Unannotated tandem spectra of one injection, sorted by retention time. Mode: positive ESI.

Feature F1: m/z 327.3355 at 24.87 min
147.1396 50
192.1106 148
197.1760 85
237.1833 155
250.9911 999
267.2169 412
281.1681 809
309.1294 296
311.1635 178

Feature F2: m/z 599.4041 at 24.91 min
219.1738 842
220.1772 999
221.1803 331
344.2004 118
581.3834 77

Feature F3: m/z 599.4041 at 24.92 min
197.0644 130
214.1601 143
219.2071 226
220.1485 999
221.1541 300
335.3237 106
343.1920 498
352.9822 142
408.1141 104
423.3933 103
426.5107 103
441.2998 106
443.4323 240
455.3069 147
469.1986 176
501.5758 143
502.7165 157
516.6260 118
523.3947 107
538.4624 156
539.4315 148
543.3065 368
554.3752 251
555.7488 143
556.3672 172
571.3362 177
581.3644 920
582.3951 405

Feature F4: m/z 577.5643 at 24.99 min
121.1084 157
152.9954 102
166.0763 121
232.9397 90
239.2817 438
247.2712 165
255.1302 86
265.2732 472
295.0099 350
296.2338 594
321.2486 268
322.0107 91
327.1345 96
341.1363 153
371.2834 126
393.3668 139
400.2973 160
424.4870 110
435.4873 210
441.3564 101
457.4166 128
494.4714 114
518.1808 98
541.5018 104
559.4739 999
560.7562 125
561.4340 238
566.4517 429

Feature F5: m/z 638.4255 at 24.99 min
147.1168 88
165.0308 725
166.0348 98
194.0203 98
218.1177 91
229.0977 73
241.0618 255
242.0643 89
297.1239 199
298.0830 229
298.1267 166
301.2091 74
337.0227 378
338.0266 132
353.1868 691
354.1902 999
372.1199 177
393.0860 317
394.0892 235
470.1187 115
525.1667 123
526.1750 531
526.2419 158
540.4046 83
558.4176 91
581.2277 70
582.2302 524
582.3049 260

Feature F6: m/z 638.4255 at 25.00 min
354.1741 56
526.2589 58
581.3082 126
582.2709 999
582.9147 62
620.4386 45

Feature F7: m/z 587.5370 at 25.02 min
309.0930 46
317.0722 46
319.3537 100
447.2831 52
449.4265 41
469.2284 50
483.8456 50
489.4597 144
499.2465 47
504.4936 114
524.6256 62
528.5641 43
531.2507 286
542.8615 45
544.0679 167
545.0759 134
557.3488 60
559.5952 47
569.5383 999
570.4118 349

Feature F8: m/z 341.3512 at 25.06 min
224.2636 50
269.2592 324
270.2352 999
271.2663 70
306.2500 77
324.3680 604

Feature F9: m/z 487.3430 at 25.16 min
282.2773 53
348.3757 52
404.2651 230
405.2523 44
470.3290 999
471.3178 299

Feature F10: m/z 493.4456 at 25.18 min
265.0847 123
307.3255 49
321.3686 62
403.4794 46
405.1600 52
407.9693 98
433.3068 70
435.3929 999
437.1634 50
440.2617 49
457.4351 55
466.3717 57
475.4662 445
476.4784 95

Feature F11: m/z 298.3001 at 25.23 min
130.0565 95
142.1282 188
143.1703 100
157.1116 148
158.1061 112
165.1294 110
170.0939 77
171.0919 182
172.1284 68
185.1863 143
186.1808 212
199.1303 184
200.0103 74
207.1214 76
213.1613 122
214.2275 298
227.2392 105
228.2055 257
241.2782 69
242.2631 155
245.2009 109
247.3120 78
249.2028 881
263.2420 104
266.3288 161
267.2076 513
280.2018 441
281.1736 999

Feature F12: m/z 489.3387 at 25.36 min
282.3053 51
405.3049 119
406.2817 215
445.2639 65
471.3487 586
472.3105 999
473.2887 162

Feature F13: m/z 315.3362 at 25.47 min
125.0360 53
148.0727 123
158.1023 90
187.1106 151
189.0659 54
193.1548 66
210.1340 51
212.9852 76
217.1597 44
219.1557 142
229.8377 94
236.1151 49
241.1687 287
243.2321 56
255.1765 170
257.1686 60
259.1342 399
265.2915 41
269.0991 501
270.0944 375
273.1581 159
280.1798 89
297.2281 999

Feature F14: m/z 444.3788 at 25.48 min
107.0692 102
128.9529 193
151.9528 92
176.9918 568
418.0642 87
426.3724 155
444.3829 999

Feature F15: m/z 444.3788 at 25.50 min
193.1160 66
238.0975 84
248.1495 51
252.2179 51
272.7057 92
283.2308 70
289.3444 62
291.0131 54
292.0841 56
305.9399 53
311.1597 93
328.2376 85
338.3172 49
340.3032 64
353.2776 67
360.1897 91
362.2680 70
381.3845 288
384.9894 50
386.3187 89
388.3856 101
399.3740 554
409.3056 109
420.9259 68
426.4256 594
427.3142 507
434.8910 96
444.3853 999

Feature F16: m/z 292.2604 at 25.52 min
69.0678 55
111.1046 43
121.1624 42
139.9751 42
149.0956 121
150.9376 71
164.0748 117
169.2039 75
169.9514 63
177.2285 79
184.1114 63
192.0663 113
198.2311 52
205.0380 52
206.8465 99
218.9695 69
220.1549 45
222.1129 999
231.1497 50
234.2658 83
236.2565 44
248.3044 79
250.2972 42
256.1693 53
257.2330 342
264.0823 43
274.2026 859
275.2177 537

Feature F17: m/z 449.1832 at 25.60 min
117.0098 86
243.0177 74
294.3151 999
295.3185 397

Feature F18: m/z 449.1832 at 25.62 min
147.0713 70
242.9702 999
294.2662 71
295.2931 439
393.1237 63
417.1577 329
431.3611 97

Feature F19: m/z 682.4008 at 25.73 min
353.1872 299
525.2168 70
581.2790 500
637.3412 999

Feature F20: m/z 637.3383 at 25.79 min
147.1167 47
165.0310 600
229.0984 70
239.0828 63
241.0622 211
297.1248 310
353.1873 999
525.2187 232
581.2805 317
637.3422 90

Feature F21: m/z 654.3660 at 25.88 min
161.1080 124
239.2391 111
249.8413 150
271.3015 232
310.2931 148
342.2872 147
371.8898 197
387.2638 233
396.4865 125
401.3270 161
448.2497 143
449.3519 216
497.4931 147
515.1392 153
521.2138 152
526.5206 119
531.6061 226
569.4579 180
588.8254 210
590.3721 221
591.7485 129
593.2681 999
598.1579 146
599.5417 135
611.1481 203
635.8856 265
636.7090 735
639.2972 242

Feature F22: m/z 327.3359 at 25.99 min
129.0523 42
133.1693 47
156.9991 44
175.0171 71
203.0917 42
215.1986 51
221.1898 47
239.1071 46
251.0108 891
263.1661 166
267.1795 93
268.1754 71
281.2116 999
282.3250 108
309.2684 456
310.3262 69

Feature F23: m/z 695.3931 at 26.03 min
429.3838 49
437.8569 91
454.3825 40
456.2014 53
506.4642 84
525.1830 52
545.4917 65
552.0162 42
596.5179 70
597.4112 133
598.0360 47
637.4438 999
676.6903 159
692.2114 43

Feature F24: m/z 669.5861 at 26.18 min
156.1498 56
186.1419 50
230.1362 145
231.1834 70
256.1558 186
280.2691 392
296.2705 134
298.2231 999
354.2299 107
355.1350 49
391.3202 54
425.9480 82
455.5030 61
527.3575 48
543.5326 65
551.1763 50
571.4008 95
587.3139 89
606.0775 51
609.5471 174
611.4266 650
612.1069 56
613.3540 440
633.5015 52
637.4495 51
651.4634 415
652.4614 281
660.5813 51

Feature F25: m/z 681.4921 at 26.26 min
221.0429 45
341.3366 69
355.9319 86
377.7288 57
546.9097 244
561.3782 48
583.4157 59
596.1707 80
619.9560 84
623.2191 48
628.9582 120
650.9577 71
663.3691 225
664.3251 50
673.0026 999
681.4982 185

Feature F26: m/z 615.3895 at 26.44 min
303.2802 308
320.3083 161
357.4411 402
418.2791 505
434.2320 298
444.6752 184
451.1986 314
479.4560 444
481.3971 347
513.5482 191
517.4093 488
530.1571 781
541.9177 530
571.1962 999
575.3216 307
596.1911 178
597.6913 276
613.2739 180

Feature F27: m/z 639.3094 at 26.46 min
147.1166 104
148.1198 59
260.9918 40
261.9956 13
262.9962 12
307.1083 13
308.1123 11
337.0230 126
338.0266 112
339.0277 66
364.1747 16
365.1770 13
393.0853 207
394.0887 275
395.0910 183
414.0573 18
415.0601 12
449.1479 13
450.1510 28
451.1533 26
470.1208 16
471.1226 15
526.1827 14
527.1861 17
583.2482 20
639.3109 999

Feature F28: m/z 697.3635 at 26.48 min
120.9660 52
577.5173 194
581.2416 47
599.5003 191
637.3040 999

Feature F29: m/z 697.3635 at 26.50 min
520.5031 48
577.6172 131
599.5298 999
637.3347 667
654.4624 58
679.4823 171

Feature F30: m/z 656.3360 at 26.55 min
271.2573 243
283.0281 95
292.3184 178
315.0509 145
341.0886 337
342.2382 114
344.1194 158
354.2910 209
371.1965 211
372.3258 89
376.2785 180
481.5177 456
523.9071 113
526.7040 166
535.8078 123
544.2098 256
557.4286 263
571.8927 180
576.3403 88
583.9644 241
596.1499 145
600.2606 259
611.6698 273
613.3040 288
636.7112 207
637.6767 465
638.5155 916
639.4221 999

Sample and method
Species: Mus musculus
MS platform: LTQ Orbitrap Velos
Sample: material: brain cortex; extract: MPLEx chloroform/methanol, lipid phase; strain: C57BL/6J; method: LC-MS/MS lipidomics, positive mode, C18 150 mm; treatment: wild-type West Nile virus; time: 4 days
Data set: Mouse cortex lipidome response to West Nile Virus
